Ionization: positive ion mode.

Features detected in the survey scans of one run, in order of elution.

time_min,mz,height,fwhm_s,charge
3.49,229.142,6.6e3,3,-
3.50,577.866,7.2e3,2,-
3.50,331.208,8.3e3,4,-
3.51,156.041,8.5e3,183,-
3.52,279.096,4.4e4,2,-
3.52,298.043,4.0e4,1,-
3.52,241.981,2.3e4,2,-
3.52,316.054,1.4e4,1,-
3.52,318.879,1.2e4,2,-
3.52,231.907,8.4e3,4,-
3.52,273.955,6.6e3,8,-
3.52,167.013,1.5e4,118,-
3.53,255.945,1.3e4,56,-
3.53,599.379,1.1e4,2,-
3.53,760.583,6.2e3,13,-
3.53,520.249,6.6e3,2,2
3.54,622.922,2.3e4,2,-
3.54,623.124,2.2e4,2,-
3.54,622.725,1.3e4,2,-
3.54,623.329,1.1e4,3,-
3.54,778.151,7.8e3,2,2
3.54,623.523,6.3e3,2,-
3.54,171.148,2.5e4,2,1
3.54,778.406,1.1e4,2,2
3.54,272.936,7.7e3,6,-
3.55,712.050,2.9e4,2,3
3.55,621.393,1.1e4,2,2
3.56,678.771,8.0e3,2,-
3.56,678.574,8.0e3,2,-
3.56,847.961,6.7e3,2,2
3.56,689.878,1.5e4,2,2
3.56,689.629,8.7e3,2,2
3.57,779.402,4.3e4,2,3
3.57,594.290,1.3e4,2,2
3.57,786.725,6.1e3,1,3
3.57,643.404,9.4e3,2,2
3.57,792.054,9.1e3,2,3
3.58,594.539,1.6e4,3,-
3.60,695.882,5.6e4,2,2
3.60,476.908,3.1e4,2,3
3.60,706.872,2.4e4,2,2
3.60,714.854,2.3e4,2,2
3.60,613.343,1.6e4,2,2
3.60,665.419,9.0e3,2,2
3.60,725.845,7.7e3,2,-
3.60,489.556,5.5e3,2,-
3.62,430.544,3.5e4,2,-
3.62,149.060,1.4e4,2,-
3.62,687.431,8.4e3,2,2
3.62,199.130,5.7e3,1,-
3.63,656.061,7.4e3,2,2
3.63,646.576,4.2e4,2,2
3.63,646.325,2.8e4,2,2
3.63,861.425,1.1e4,2,3
3.63,118.065,8.8e3,90,-
3.63,656.311,6.3e3,2,-
3.63,312.151,5.6e3,2,-
3.63,525.052,5.5e3,3,-
3.64,745.881,1.1e4,2,2
3.64,736.650,5.3e4,2,1
3.64,736.147,3.6e4,2,1
3.64,596.911,8.9e3,2,-
3.64,597.113,8.3e3,2,-
3.64,745.632,7.4e3,2,2
3.64,981.191,7.2e3,2,3
3.64,786.427,6.8e3,2,3
3.64,478.974,6.1e3,1,3
3.65,703.573,1.3e4,20,1
3.65,272.933,7.7e3,3,-
3.65,709.444,6.4e3,2,2
3.66,142.976,3.1e4,103,-
3.66,272.936,7.6e3,5,-
3.66,731.458,7.0e3,2,2
3.66,495.305,6.3e3,2,3
3.66,493.985,6.2e3,2,-
3.67,371.264,8.2e3,23,2
3.67,758.752,6.4e3,2,-
3.67,124.086,5.8e3,54,-
3.68,884.682,1.8e4,3,-
3.68,885.077,1.1e4,2,-
3.68,508.327,1.0e4,2,3
3.68,753.471,6.9e3,2,-
3.68,509.977,6.8e3,2,3
3.68,737.396,2.1e4,2,-
3.68,884.880,1.6e4,2,-
3.68,884.478,1.5e4,2,1
3.68,737.236,1.4e4,2,3
3.68,737.731,1.2e4,2,-
3.68,711.398,9.0e3,2,2
3.68,885.280,5.9e3,1,-
3.69,130.966,2.0e4,125,-
3.69,736.704,1.5e4,2,-
3.69,562.517,1.0e4,2,2
3.69,749.352,9.5e3,2,-
3.69,562.266,8.3e3,2,2
3.69,750.021,7.4e3,2,-
3.69,744.364,6.6e3,2,3
3.69,279.092,8.7e3,40,-
3.70,523.336,8.3e3,2,-
3.70,524.653,7.3e3,2,3
3.70,775.483,5.6e3,2,2
3.71,231.907,6.3e3,17,-
3.72,537.680,1.0e4,2,3
3.73,857.464,3.8e4,2,3
3.73,653.087,2.0e4,2,-
3.73,653.338,1.6e4,2,-
3.73,643.600,1.4e4,2,2
3.73,652.836,1.2e4,2,-
3.73,197.172,1.1e4,209,-
3.73,643.348,9.3e3,2,2
3.73,522.671,7.7e3,2,-
3.73,870.117,6.3e3,2,3
3.73,653.586,6.3e3,2,-
3.73,649.096,5.7e3,2,2
3.73,814.837,5.6e3,2,-
3.73,552.353,1.1e4,2,3
3.74,554.003,8.9e3,2,3
3.75,567.029,1.3e4,2,3
3.75,568.679,9.1e3,2,3
3.75,239.966,7.4e3,30,-
3.75,337.226,6.5e3,2,-
3.75,232.930,6.4e3,3,-
3.77,581.703,1.3e4,2,3
3.77,583.357,8.4e3,2,3
3.77,81.520,1.2e4,97,-
3.77,773.164,8.5e3,2,-
3.77,921.675,5.9e3,3,-
3.78,914.297,2.4e4,3,-
3.78,761.746,2.4e4,2,3
3.78,913.890,2.1e4,2,1
3.78,914.495,1.7e4,3,-
3.78,761.587,1.4e4,13,3
3.78,914.700,1.1e4,3,-
3.78,861.755,9.6e3,2,3
3.78,598.029,9.5e3,2,3
3.78,646.824,8.7e3,3,2
3.78,913.691,7.4e3,3,-
3.78,768.067,6.4e3,3,2
3.78,914.094,2.6e4,3,-
3.78,596.379,1.2e4,2,3
3.78,768.240,7.5e3,3,3
3.78,646.568,6.5e3,2,2
3.79,385.147,2.3e4,2,1
3.79,611.055,1.1e4,2,3
3.79,612.705,7.2e3,2,3
3.80,272.933,7.2e3,5,-
3.80,782.560,6.5e3,5,-
3.81,625.731,1.1e4,2,3
3.81,627.380,6.9e3,2,3
3.82,272.936,7.4e3,6,-
3.83,844.250,1.1e4,2,-
3.83,844.452,1.1e4,2,-
3.83,844.050,1.1e4,2,-
3.83,640.403,8.7e3,2,3
3.83,844.656,6.9e3,2,-
3.83,642.055,5.6e3,2,3
3.83,872.223,3.0e4,2,-
3.83,871.975,3.0e4,2,2
3.83,871.721,1.6e4,2,1
3.83,697.782,6.9e3,2,-
3.83,398.761,6.9e3,26,-
3.83,697.981,6.8e3,2,-
3.83,705.576,6.1e3,2,-
3.84,655.076,8.7e3,2,3
3.84,705.370,6.4e3,2,-
3.84,347.086,5.9e3,2,-
3.84,656.729,5.7e3,2,3
3.85,669.755,8.4e3,2,3
3.85,508.064,5.9e3,2,-
3.86,758.568,2.1e4,19,-
3.86,778.415,2.1e4,3,-
3.86,778.616,1.4e4,3,-
3.86,778.814,9.2e3,3,-
3.86,517.830,5.8e3,2,-
3.86,519.070,5.6e3,2,-
3.87,648.848,2.8e4,3,3
3.87,648.680,2.5e4,3,3
3.87,778.213,1.5e4,3,1
3.87,648.515,1.1e4,3,1
3.87,519.325,6.0e3,1,-
3.87,972.512,6.0e3,3,2
3.87,972.767,5.6e3,3,-
3.87,778.011,7.9e3,2,1
3.87,393.223,5.7e3,3,-
3.88,399.769,7.0e3,25,2
3.88,530.327,6.6e3,2,-
3.88,530.076,6.5e3,2,-
3.88,699.107,6.3e3,2,3
3.88,529.090,6.3e3,2,-
3.88,528.838,6.2e3,1,2
3.88,784.582,9.1e3,19,-
3.89,540.097,6.8e3,2,-
3.89,541.085,6.7e3,2,-
3.89,541.334,6.6e3,2,-
3.89,713.780,6.1e3,2,3
3.89,539.844,6.0e3,2,2
3.90,551.103,9.4e3,2,-
3.90,780.550,9.3e3,20,-
3.90,552.341,8.6e3,2,-
3.90,552.089,7.7e3,2,-
